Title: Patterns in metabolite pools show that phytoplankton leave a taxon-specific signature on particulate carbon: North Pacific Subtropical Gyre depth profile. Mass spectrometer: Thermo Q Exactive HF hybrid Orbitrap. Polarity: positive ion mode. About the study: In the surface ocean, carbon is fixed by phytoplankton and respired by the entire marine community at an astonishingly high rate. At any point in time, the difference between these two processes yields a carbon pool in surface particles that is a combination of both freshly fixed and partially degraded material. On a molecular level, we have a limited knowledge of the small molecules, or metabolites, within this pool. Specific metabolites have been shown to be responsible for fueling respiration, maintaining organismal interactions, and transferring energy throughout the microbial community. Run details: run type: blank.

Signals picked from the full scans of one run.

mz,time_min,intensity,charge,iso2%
227.201,0.89,7.3e4,-,-
142.996,0.89,7.3e4,-,-
217.107,0.89,6.8e4,-,-
241.216,0.89,6.5e4,-,-
90.948,0.89,5.7e4,-,-
299.258,0.89,5.6e4,-,-
150.027,0.89,5.4e4,-,-
195.138,0.89,5.2e4,-,-
230.065,0.89,5.1e4,-,-
179.107,0.89,5.1e4,-,-
212.150,0.90,3.0e5,-,-
125.079,0.90,2.0e5,-,-
166.108,0.90,1.9e5,-,-
161.096,0.90,1.4e5,-,-
169.123,0.90,1.2e5,-,-
127.112,0.90,1.2e5,-,-
129.091,0.90,1.0e5,-,-
235.170,0.90,9.9e4,-,-
137.060,0.90,9.2e4,-,-
107.086,0.90,8.7e4,-,-
213.185,0.90,8.5e4,-,-
129.055,0.90,8.1e4,-,-
283.263,0.90,7.7e4,-,-
141.128,0.90,7.2e4,-,-
150.040,0.90,6.8e4,-,-
152.066,0.90,6.0e4,-,-
121.102,0.90,5.8e4,-,-
137.133,0.90,5.3e4,-,-
121.065,0.90,5.0e4,-,-
124.040,0.90,4.0e5,-,-
220.154,0.90,2.4e5,-,-
104.046,0.90,2.3e5,-,-
149.081,0.90,1.3e5,-,-
114.086,0.90,1.0e5,-,-
123.117,0.90,9.4e4,-,-
103.039,0.90,7.6e4,-,-
152.071,0.90,7.3e4,-,-
93.071,0.90,5.6e4,-,-
269.211,0.90,5.3e4,-,-
136.076,0.90,5.2e4,-,-
181.086,0.90,5.1e4,-,-
131.071,0.91,4.5e5,-,-
305.121,0.91,2.1e5,-,-
116.053,0.91,2.0e5,-,-
130.050,0.91,1.8e5,-,-
186.113,0.91,1.5e5,-,-
191.092,0.91,1.1e5,-,-
283.139,0.91,7.3e4,-,-
145.050,0.91,7.0e4,-,-
252.145,0.91,7.0e4,-,-
138.092,0.91,6.2e4,-,-
226.129,0.91,4.0e5,-,-
118.050,0.91,2.7e5,-,-
110.522,0.91,1.5e5,-,-
163.096,0.91,1.1e5,-,-
287.074,0.91,8.9e4,-,-
99.513,0.91,5.2e4,-,-
247.082,0.92,9.8e4,-,-
108.081,0.92,7.3e4,-,-
132.113,0.92,6.7e4,-,-
298.150,0.92,6.4e4,-,-
214.902,0.92,6.3e4,-,-
140.034,0.92,5.3e4,-,-
427.379,0.92,4.9e4,-,-
133.086,0.92,4.3e5,-,-
194.139,0.92,4.1e5,-,-
235.049,0.92,2.9e5,-,-
115.539,0.92,2.3e5,-,-
240.144,0.92,2.1e5,-,-
157.105,0.92,1.7e5,-,-
259.032,0.92,1.6e5,-,-
205.016,0.92,1.3e5,-,-
217.086,0.92,1.3e5,-,-
235.166,0.92,1.3e5,-,-
124.544,0.92,1.3e5,-,-
243.059,0.92,1.0e5,-,-
167.023,0.92,9.6e4,-,-
217.068,0.92,7.4e4,-,-
136.052,0.93,2.4e5,-,-
303.105,0.93,1.1e5,-,-
184.118,0.93,1.0e5,-,-
123.525,0.93,1.0e5,-,-
203.055,0.93,7.5e4,-,-
240.161,0.93,7.3e4,-,-
185.103,0.93,5.4e4,-,-
141.018,0.93,8.1e4,-,-
170.079,0.94,4.7e5,-,-
148.097,0.94,2.6e5,-,-
207.087,0.94,2.1e5,-,-
201.076,0.94,1.8e5,-,-
241.068,0.94,7.7e4,-,-
182.103,0.94,6.6e4,-,-
143.034,0.94,6.5e4,-,-
251.050,0.94,5.9e4,-,-
224.113,0.94,5.6e4,-,-
210.134,0.94,6.2e5,1,-
238.165,0.94,5.7e5,1,-
187.058,0.94,4.3e5,-,-
193.107,0.94,3.4e5,-,-
131.034,0.94,2.9e5,-,-
227.996,0.94,1.0e5,-,-
143.070,0.94,9.8e4,-,-
277.107,0.94,7.2e4,-,-
97.029,0.94,6.8e4,-,-
148.019,0.94,5.1e4,-,-
171.063,0.95,3.7e5,-,-
259.079,0.95,1.5e5,-,-
212.023,0.95,1.0e5,-,-
219.087,0.95,1.0e5,-,-
224.149,0.95,9.7e4,-,-
136.544,0.95,8.2e4,-,-
209.154,0.95,6.4e4,-,-
201.074,0.95,5.6e5,-,-
110.522,0.96,1.7e5,-,-
236.149,0.96,1.7e5,-,-
153.077,0.96,9.7e4,-,-
172.097,0.96,7.0e4,-,-
237.018,0.96,6.4e4,-,-
183.088,0.96,5.3e4,-,-
148.080,0.96,5.1e4,-,-
247.082,0.97,1.1e5,-,-
211.119,0.97,7.2e4,-,-
287.074,0.97,6.2e4,-,-
165.055,0.97,5.0e4,-,-
182.081,0.97,2.1e5,-,-
261.095,0.97,1.4e5,-,-
203.089,0.97,1.4e5,-,-
197.123,0.97,8.8e4,-,-
226.165,0.97,6.8e4,-,-
97.515,0.97,5.4e4,-,-
275.122,0.98,4.6e5,-,-
235.129,0.98,1.6e5,-,-
136.076,0.98,6.4e4,-,-
192.123,0.98,3.4e5,-,-
110.522,0.98,2.3e5,-,-
273.127,0.98,5.6e4,-,-
143.101,0.98,5.0e4,-,-
150.059,0.98,4.9e4,-,-
275.110,0.99,3.0e5,-,-
298.186,0.99,8.1e4,-,-
235.118,0.99,6.6e4,-,-
156.139,0.99,2.1e5,-,-
123.049,0.99,6.6e4,-,-
115.087,1.00,4.1e5,-,-
141.066,1.00,1.3e5,-,-
118.098,1.00,7.3e4,-,-
115.123,1.00,6.2e4,-,-
158.118,1.00,5.6e4,-,-
186.124,1.00,5.1e4,-,-
253.129,1.00,5.0e4,-,-
259.082,1.00,2.0e5,-,-
216.096,1.00,1.7e5,-,-
289.092,1.00,7.7e4,-,-
299.074,1.00,7.1e4,-,-
294.119,1.00,5.9e4,-,-
148.087,1.00,5.0e4,-,-
200.058,1.01,9.4e4,-,-
368.156,1.01,6.1e4,-,-
185.045,1.02,4.8e5,-,-
296.134,1.02,3.3e5,-,-
193.013,1.02,1.1e5,-,-
203.055,1.02,9.6e4,-,-
374.054,1.02,8.6e4,-,-
179.544,1.02,7.8e4,-,-
323.072,1.02,5.3e4,-,-
225.076,1.02,5.3e4,-,-
201.074,1.02,2.4e5,-,-
165.114,1.02,2.1e5,-,-
259.079,1.03,1.7e5,-,-
282.155,1.03,8.1e4,-,-
254.124,1.03,6.3e4,-,-
224.149,1.03,5.7e4,-,-
273.089,1.04,3.2e5,-,-
216.095,1.04,1.8e5,-,-
141.034,1.04,6.0e4,-,-
246.207,1.04,5.9e4,-,-
99.014,1.04,5.2e4,-,-
173.092,1.04,1.2e5,-,-
257.063,1.05,1.5e5,-,-
207.029,1.05,8.8e4,-,-
125.025,1.05,1.9e5,-,-
236.149,1.06,3.9e5,-,-
230.085,1.06,3.8e5,-,-
281.207,1.06,3.2e5,-,-
234.134,1.06,3.2e5,-,-
194.420,1.06,2.9e5,-,-
195.829,1.06,2.6e5,-,-
239.113,1.06,2.2e5,-,-
244.139,1.06,1.9e5,-,-
171.065,1.06,1.7e5,-,-
124.076,1.06,1.7e5,-,-
216.280,1.06,1.6e5,-,-
283.187,1.06,1.6e5,-,-
113.024,1.06,1.5e5,-,-
174.113,1.06,1.4e5,-,-
217.934,1.06,1.4e5,-,-
101.108,1.06,1.3e5,-,-
286.186,1.06,1.2e5,-,-
254.196,1.06,1.2e5,-,-
142.061,1.06,1.2e5,-,-
